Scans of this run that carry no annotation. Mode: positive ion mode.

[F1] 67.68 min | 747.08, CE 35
data = {714.34: 1000, 715.37: 839, 411.59: 706, 704.51: 619, 720.99: 605, 700.44: 585, 318.36: 516, 654.54: 482, 482.33: 465, 370.09: 451, 403.35: 434, 675.47: 384, 499.11: 347, 584.14: 322, 326.26: 311, 670.37: 303, 693.45: 279, 341.43: 274, 626.43: 269, 338.29: 248, 627.51: 239, 719.91: 235, 604.07: 226, 443.56: 225, 554.55: 223, 357.44: 218, 684.56: 198, 224.22: 192, 632.48: 192, 747.11: 180, 629.28: 179, 377.15: 177, 619.32: 174, 574.80: 173, 369.39: 170, 553.45: 167}

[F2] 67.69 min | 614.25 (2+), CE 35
data = {595.49: 1000, 596.41: 771, 525.46: 620, 483.61: 542, 524.23: 498, 288.25: 482, 433.25: 362, 468.30: 350, 736.08: 324, 584.20: 320, 350.13: 291, 591.75: 261, 406.39: 247, 630.40: 242, 555.65: 231, 250.31: 230, 579.35: 227, 451.87: 226, 394.27: 219, 366.24: 218, 582.15: 205, 329.50: 201, 458.15: 199, 315.19: 196, 567.60: 194, 494.09: 191, 323.19: 184, 441.59: 180, 522.49: 177, 383.17: 177, 553.51: 174, 235.08: 173, 391.60: 171, 604.88: 170, 869.34: 156, 631.66: 152}

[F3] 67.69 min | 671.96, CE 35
data = {653.40: 1000, 313.09: 590, 613.29: 421, 539.46: 387, 639.24: 330, 627.55: 328, 311.42: 323, 551.29: 286, 582.16: 271, 481.45: 247, 542.44: 246, 513.80: 235, 439.48: 209, 597.28: 203, 647.81: 189, 592.93: 187, 518.85: 173, 635.99: 172, 654.29: 168, 397.22: 167, 421.31: 156, 634.99: 155, 508.86: 151, 478.19: 148, 662.92: 147, 364.02: 140, 529.84: 136, 382.57: 127, 426.44: 125, 573.54: 124, 611.89: 111, 409.28: 108, 585.87: 108, 381.03: 106, 541.02: 105, 535.65: 104}

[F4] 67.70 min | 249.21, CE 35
data = {172.94: 1000, 231.01: 305, 114.85: 272, 116.83: 167, 203.02: 88, 175.06: 84, 100.89: 82, 189.07: 71, 207.03: 70, 193.09: 55, 221.16: 37, 108.96: 26, 191.09: 26, 137.01: 24, 208.05: 23, 213.15: 22, 218.90: 20, 133.13: 20, 219.85: 18, 122.96: 17, 165.04: 17, 205.11: 16, 94.85: 15, 190.01: 13, 138.97: 13, 148.95: 12, 147.00: 11, 214.03: 11, 161.04: 11, 163.26: 10, 158.90: 10, 130.89: 10}

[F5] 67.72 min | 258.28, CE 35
data = {240.24: 1000, 230.04: 29, 84.83: 20, 212.08: 15}

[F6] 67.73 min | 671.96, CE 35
data = {653.16: 1000, 635.69: 889, 562.38: 714, 509.40: 708, 643.86: 675, 653.98: 656, 491.19: 596, 529.87: 580, 497.31: 566, 427.24: 530, 611.64: 519, 423.01: 508, 465.75: 473, 625.23: 454, 524.34: 448, 648.41: 446, 329.18: 391, 629.28: 379, 209.16: 373, 655.17: 370, 299.36: 361, 568.84: 345, 325.09: 335, 573.56: 317, 274.44: 316, 249.25: 310, 367.31: 309, 481.40: 303, 449.30: 299, 623.49: 299, 445.53: 294, 603.62: 280, 439.17: 270, 239.23: 255, 621.16: 231, 638.43: 224}

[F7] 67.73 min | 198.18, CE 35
data = {96.92: 1000, 82.83: 998, 180.09: 758, 106.98: 751, 94.90: 597, 120.97: 593, 80.91: 559, 68.83: 497, 110.90: 480, 113.94: 469, 92.87: 418, 99.89: 416, 78.92: 332, 128.00: 251, 156.02: 220, 85.90: 209, 139.04: 209, 125.06: 205, 152.06: 198, 134.99: 171, 71.90: 170, 66.93: 166, 138.02: 163, 170.00: 162, 163.16: 161, 109.01: 117, 70.82: 115, 156.94: 106, 84.98: 105, 122.99: 102, 154.05: 100, 109.93: 91, 95.93: 86, 150.05: 85, 181.20: 75, 136.94: 63}

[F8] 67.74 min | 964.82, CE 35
data = {829.15: 1000, 404.24: 535, 867.88: 314, 923.69: 233, 483.25: 199, 906.27: 158, 946.74: 154, 920.69: 117}

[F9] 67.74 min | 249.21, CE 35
data = {172.95: 1000, 231.00: 348, 114.88: 336, 175.10: 106, 116.94: 86, 202.97: 82, 100.76: 57, 221.17: 56, 193.16: 47, 207.07: 41, 189.12: 40, 213.06: 28, 240.39: 26, 219.13: 24, 204.56: 22, 94.92: 21, 191.13: 21, 208.03: 19, 158.87: 18, 132.89: 17, 134.90: 16, 108.91: 15, 122.88: 14, 179.15: 14, 190.17: 13, 150.96: 12, 231.96: 12, 160.86: 11, 148.97: 10}

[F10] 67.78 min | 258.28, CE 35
data = {240.27: 1000, 230.13: 38, 212.10: 19, 241.08: 14, 84.90: 10}

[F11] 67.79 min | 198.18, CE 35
data = {97.00: 1000, 82.95: 800, 106.94: 663, 180.06: 615, 94.97: 594, 80.88: 506, 121.01: 494, 68.93: 467, 92.94: 458, 110.91: 402, 100.00: 383, 113.94: 356, 127.96: 346, 151.99: 242, 78.91: 231, 71.85: 225, 85.95: 220, 70.92: 163, 156.07: 162, 124.94: 154, 139.01: 143, 181.18: 142, 109.07: 139, 66.96: 139, 169.92: 128, 154.00: 106, 163.16: 99, 156.94: 97, 134.99: 95, 82.29: 87, 109.95: 86, 138.07: 85, 123.89: 83, 96.10: 82, 99.26: 77, 84.19: 74}

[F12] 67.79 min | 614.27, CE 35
data = {504.99: 1000, 439.45: 959, 595.09: 833, 596.27: 713, 392.24: 705, 370.90: 591, 373.40: 578, 538.01: 544, 233.77: 516, 605.90: 467, 433.07: 458, 367.34: 451, 415.23: 445, 578.54: 436, 483.57: 434, 590.41: 424, 567.19: 398, 395.01: 377, 572.57: 376, 553.46: 333, 583.12: 313, 441.64: 292, 237.25: 292, 383.35: 289, 579.95: 288, 421.51: 283, 458.29: 280, 337.33: 266, 325.24: 264, 461.62: 249, 567.80: 244, 379.27: 241, 540.34: 233, 570.14: 213, 614.54: 211, 538.65: 208}

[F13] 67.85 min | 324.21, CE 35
data = {268.13: 1000, 306.23: 37, 212.08: 29}

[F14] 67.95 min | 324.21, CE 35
data = {268.15: 1000, 306.19: 35, 212.17: 33}

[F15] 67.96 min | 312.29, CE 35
data = {294.30: 1000, 277.29: 12, 175.92: 11, 174.03: 10}

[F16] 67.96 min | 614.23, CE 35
data = {595.43: 1000, 596.25: 765, 300.37: 693, 322.95: 471, 578.19: 336, 180.42: 316, 392.00: 314, 555.45: 292, 366.77: 286, 569.71: 278, 614.20: 272, 597.36: 238, 447.00: 233, 426.33: 231, 385.12: 230, 423.48: 211, 415.34: 209, 605.15: 197, 381.33: 195, 500.47: 195, 571.47: 186, 461.15: 185, 552.64: 184, 449.13: 183, 551.53: 179, 468.28: 168, 477.91: 167, 509.40: 164, 505.33: 159, 575.58: 155, 251.87: 143, 523.98: 142, 352.04: 137, 514.89: 126, 305.20: 125, 428.48: 124}

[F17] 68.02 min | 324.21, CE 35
data = {268.15: 1000, 306.11: 28, 212.02: 25}

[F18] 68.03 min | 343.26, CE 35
data = {325.22: 1000, 326.29: 61, 307.35: 40, 315.18: 13, 240.30: 11}

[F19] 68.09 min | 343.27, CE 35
data = {325.26: 1000, 326.31: 113, 307.19: 33, 240.29: 10}

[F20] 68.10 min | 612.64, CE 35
data = {594.21: 1000, 516.78: 523, 389.70: 385, 595.34: 382, 300.16: 365, 576.58: 341, 414.34: 333, 553.52: 304, 479.36: 272, 410.45: 272, 536.41: 262, 559.75: 241, 349.28: 239, 420.14: 238, 558.58: 224, 357.13: 214, 311.15: 200, 202.14: 171, 512.98: 167, 434.09: 166, 597.50: 165, 508.74: 164, 312.28: 160, 539.96: 152, 570.77: 145, 551.07: 143, 538.53: 142, 495.35: 135, 567.05: 131, 527.64: 131, 395.28: 128, 507.07: 119, 583.49: 118, 255.27: 115, 494.20: 114, 465.31: 111}

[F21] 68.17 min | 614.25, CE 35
data = {595.94: 1000, 597.10: 826, 605.15: 701, 591.06: 523, 237.29: 455, 367.26: 404, 211.25: 400, 442.62: 333, 306.21: 311, 608.90: 287, 379.29: 278, 585.70: 260, 395.25: 257, 526.43: 252, 572.41: 245, 415.19: 232, 366.22: 213, 578.12: 208, 555.38: 187, 525.08: 179, 510.20: 171, 577.28: 171, 337.03: 166, 265.35: 159, 514.23: 156, 352.29: 137, 449.12: 136, 584.66: 133, 295.02: 129, 328.27: 128, 515.14: 125, 285.03: 124, 421.54: 124, 578.88: 124, 279.20: 120, 400.61: 116}

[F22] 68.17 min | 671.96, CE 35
data = {608.63: 1000, 653.51: 876, 560.03: 717, 567.38: 660, 437.19: 650, 641.97: 621, 481.36: 517, 276.76: 515, 252.82: 505, 636.25: 460, 411.21: 422, 625.17: 412, 366.97: 380, 654.41: 372, 633.14: 368, 656.22: 342, 604.41: 333, 576.15: 328, 369.24: 325, 644.98: 321, 255.19: 314, 223.33: 264, 377.17: 263, 494.26: 256, 585.34: 252, 628.41: 245, 583.59: 242, 449.47: 234, 486.08: 212, 662.72: 211, 635.09: 206, 611.27: 201, 393.06: 201, 493.47: 196, 300.42: 193, 543.59: 185}

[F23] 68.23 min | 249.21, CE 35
data = {172.93: 1000, 114.82: 394, 231.08: 237, 116.86: 121, 175.03: 105, 207.06: 91, 100.90: 81, 203.14: 63, 191.06: 60, 221.15: 52, 193.11: 48, 189.10: 47, 213.12: 35, 171.04: 23, 240.39: 20, 149.01: 19, 218.89: 19, 187.00: 18, 176.96: 17, 185.13: 15, 232.18: 15, 137.14: 14, 132.80: 13, 158.92: 12, 220.34: 12, 151.01: 11, 135.03: 11, 123.10: 11}

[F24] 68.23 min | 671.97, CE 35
data = {611.55: 1000, 653.23: 897, 654.13: 620, 383.14: 489, 423.09: 477, 421.71: 476, 571.13: 452, 483.52: 434, 575.48: 363, 652.57: 356, 455.46: 334, 643.64: 328, 625.41: 323, 297.67: 308, 507.23: 303, 249.02: 299, 650.38: 286, 300.46: 283, 639.62: 274, 440.30: 259, 463.43: 249, 598.32: 239, 636.15: 235, 630.46: 235, 452.32: 233, 609.50: 232, 367.07: 226, 253.22: 224, 635.20: 204, 662.95: 204, 567.59: 200, 472.37: 199, 473.69: 195, 617.35: 194, 563.13: 189, 479.26: 185}

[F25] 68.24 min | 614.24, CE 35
data = {596.28: 1000, 597.35: 706, 595.54: 546, 594.19: 497, 554.50: 430, 534.49: 362, 381.84: 304, 536.16: 270, 441.22: 263, 310.89: 241, 309.33: 239, 605.23: 237, 237.15: 224, 362.00: 206, 284.29: 203, 371.29: 194, 412.42: 194, 382.48: 183, 454.16: 172, 323.12: 162, 455.04: 156, 210.99: 149, 395.34: 131, 467.33: 130, 351.05: 124, 568.69: 118, 293.32: 118, 363.94: 117, 286.87: 114, 295.08: 112, 415.58: 108, 281.09: 106, 370.34: 103, 263.24: 103, 519.49: 97, 561.44: 96}

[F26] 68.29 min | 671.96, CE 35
data = {653.26: 1000, 654.28: 846, 623.61: 622, 612.45: 433, 499.09: 430, 269.34: 380, 407.41: 299, 672.23: 288, 347.52: 279, 625.62: 278, 583.53: 265, 429.33: 237, 435.52: 213, 228.12: 208, 636.12: 167, 501.08: 163, 291.23: 159, 628.10: 156, 570.09: 150, 375.42: 145, 456.28: 142, 655.14: 138, 281.24: 136, 409.02: 125, 366.99: 122, 598.34: 119, 295.19: 119, 597.52: 109, 356.18: 109, 383.20: 107, 491.15: 104, 602.53: 102, 505.64: 99, 581.50: 99, 492.20: 94, 293.36: 93}

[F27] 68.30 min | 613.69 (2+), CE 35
data = {597.36: 1000, 596.36: 750, 578.26: 479, 395.34: 399, 513.85: 384, 570.35: 357, 565.24: 286, 295.25: 278, 440.82: 277, 365.05: 271, 481.38: 270, 407.07: 268, 493.51: 262, 472.80: 249, 508.24: 205, 279.62: 200, 219.15: 198, 465.43: 170, 277.51: 161, 305.45: 157, 536.29: 157, 266.16: 156, 485.19: 150, 424.54: 150, 930.83: 142, 525.32: 140, 503.23: 139, 327.16: 132, 568.39: 130, 554.06: 130, 815.22: 130, 633.77: 127, 408.38: 125, 419.63: 118, 540.46: 112, 452.07: 104}

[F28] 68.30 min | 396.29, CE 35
data = {276.27: 1000, 277.25: 161, 378.25: 132, 379.28: 68, 354.34: 30}

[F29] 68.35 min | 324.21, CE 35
data = {268.17: 1000, 212.11: 33, 306.17: 22}

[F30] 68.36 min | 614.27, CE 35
data = {596.25: 1000, 595.36: 528, 556.48: 406, 524.42: 362, 447.67: 324, 576.14: 281, 486.66: 277, 412.22: 271, 442.32: 259, 283.44: 235, 277.84: 228, 515.47: 222, 453.39: 222, 173.98: 211, 597.45: 200, 495.15: 196, 302.28: 187, 507.20: 187, 382.30: 185, 573.22: 185, 395.09: 177, 589.06: 177, 266.04: 171, 415.38: 171, 307.27: 165, 466.45: 162, 585.72: 157, 555.67: 155, 591.16: 154, 523.37: 151, 570.22: 148, 393.24: 142, 341.99: 137, 481.31: 133, 504.22: 120, 248.06: 108}

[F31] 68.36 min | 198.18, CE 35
data = {82.91: 1000, 96.95: 984, 106.95: 699, 120.93: 597, 80.94: 593, 68.89: 534, 180.09: 533, 110.98: 492, 94.98: 468, 99.96: 423, 113.99: 406, 92.94: 362, 128.06: 306, 156.06: 259, 78.94: 241, 85.92: 230, 71.91: 215, 66.88: 214, 109.02: 208, 124.96: 202, 152.05: 178, 162.97: 169, 181.10: 167, 70.84: 155, 123.91: 142, 83.98: 133, 69.81: 120, 110.08: 107, 169.89: 104, 138.11: 92, 85.03: 92, 135.01: 77, 98.91: 74, 142.11: 73, 154.04: 66, 138.98: 62}

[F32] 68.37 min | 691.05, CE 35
data = {594.99: 1000, 672.52: 784, 678.41: 713, 355.29: 406, 446.99: 394, 300.47: 390, 595.96: 381, 398.12: 356, 500.10: 323, 653.07: 310, 691.45: 306, 669.98: 298, 673.53: 288, 318.46: 258, 668.10: 232, 399.64: 198, 337.46: 193, 351.35: 193, 457.03: 191, 353.56: 179, 385.12: 179, 317.86: 176, 654.98: 166, 432.41: 164, 265.51: 159, 313.02: 149, 216.21: 146, 510.41: 143, 293.06: 140, 483.59: 140, 637.34: 136, 482.79: 128, 681.83: 119, 489.08: 117, 225.82: 114, 328.02: 109}

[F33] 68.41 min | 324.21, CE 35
data = {268.13: 1000, 212.10: 34, 306.19: 24}

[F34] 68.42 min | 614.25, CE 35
data = {595.66: 1000, 596.55: 884, 597.38: 595, 566.01: 350, 555.40: 323, 424.81: 301, 580.41: 230, 341.25: 230, 567.43: 228, 465.46: 204, 504.26: 195, 323.04: 188, 484.04: 183, 578.26: 183, 568.35: 181, 501.29: 178, 451.39: 172, 355.26: 168, 237.03: 167, 393.24: 161, 321.13: 152, 584.49: 150, 309.47: 150, 570.58: 143, 212.29: 136, 223.25: 129, 468.32: 124, 435.29: 122, 227.09: 121, 478.58: 119, 367.69: 119, 571.31: 108, 319.31: 107, 606.51: 102, 540.13: 101, 534.43: 100}

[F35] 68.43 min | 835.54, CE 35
data = {812.42: 1000, 579.52: 901, 818.09: 693, 321.33: 679, 561.54: 643, 444.29: 563, 318.01: 483, 816.90: 480, 474.93: 381, 575.42: 305, 582.30: 290, 295.11: 241, 519.39: 240, 631.20: 220, 643.22: 179, 407.21: 173, 532.92: 170, 300.19: 160, 479.24: 110}

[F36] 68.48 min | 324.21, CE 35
data = {268.15: 1000, 212.00: 34, 306.25: 28}

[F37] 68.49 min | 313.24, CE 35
data = {295.22: 1000, 277.14: 84, 271.13: 13, 285.25: 13}

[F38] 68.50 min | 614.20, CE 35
data = {595.29: 1000, 597.25: 549, 539.72: 537, 596.22: 427, 381.51: 416, 605.35: 381, 569.37: 381, 338.14: 344, 453.43: 331, 379.87: 300, 493.66: 297, 533.76: 297, 503.21: 286, 584.93: 284, 340.32: 268, 568.42: 250, 440.58: 243, 464.44: 241, 586.74: 227, 553.53: 227, 193.10: 224, 550.37: 223, 342.32: 200, 481.11: 194, 444.34: 191, 270.94: 178, 383.31: 170, 426.02: 169, 455.53: 169, 570.35: 159, 552.23: 156, 428.71: 155, 452.33: 152, 599.64: 144, 497.45: 143, 278.89: 141}

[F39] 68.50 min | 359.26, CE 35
data = {341.20: 1000, 323.27: 250, 299.14: 73, 313.04: 56, 271.12: 54, 251.28: 46, 342.17: 41, 317.46: 35, 243.07: 33, 315.22: 26, 285.09: 26, 253.15: 22, 343.80: 22, 349.89: 22, 296.22: 21, 327.30: 20, 265.38: 19, 254.47: 19, 214.97: 18, 170.81: 18, 269.36: 18, 291.05: 17, 245.28: 17, 201.12: 17, 176.76: 17, 172.90: 16, 348.14: 16, 183.19: 16, 295.18: 15, 353.18: 15, 177.93: 14, 255.16: 14, 241.87: 13, 247.42: 13, 287.65: 13, 151.06: 13}

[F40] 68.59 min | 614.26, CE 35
data = {596.08: 1000, 559.39: 488, 536.32: 416, 282.12: 415, 307.37: 360, 333.74: 354, 500.57: 324, 441.53: 319, 433.98: 311, 453.62: 306, 553.55: 301, 595.44: 299, 269.19: 267, 413.69: 266, 570.06: 262, 582.04: 256, 597.41: 251, 199.11: 250, 292.14: 237, 614.06: 229, 451.23: 219, 587.74: 214, 476.45: 209, 569.46: 201, 387.54: 196, 523.51: 187, 573.14: 187, 457.27: 183, 468.51: 174, 525.99: 158, 605.23: 152, 379.36: 142, 521.35: 141, 393.35: 137, 586.60: 137, 578.13: 132}

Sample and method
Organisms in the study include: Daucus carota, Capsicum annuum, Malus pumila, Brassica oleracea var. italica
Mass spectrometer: LTQ-FT (Thermo Fisher Scientific)
Run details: isolate: KDRI2022_SE62_KP010; tissue: peeled fruit; organism: Citrus unshiu
Title: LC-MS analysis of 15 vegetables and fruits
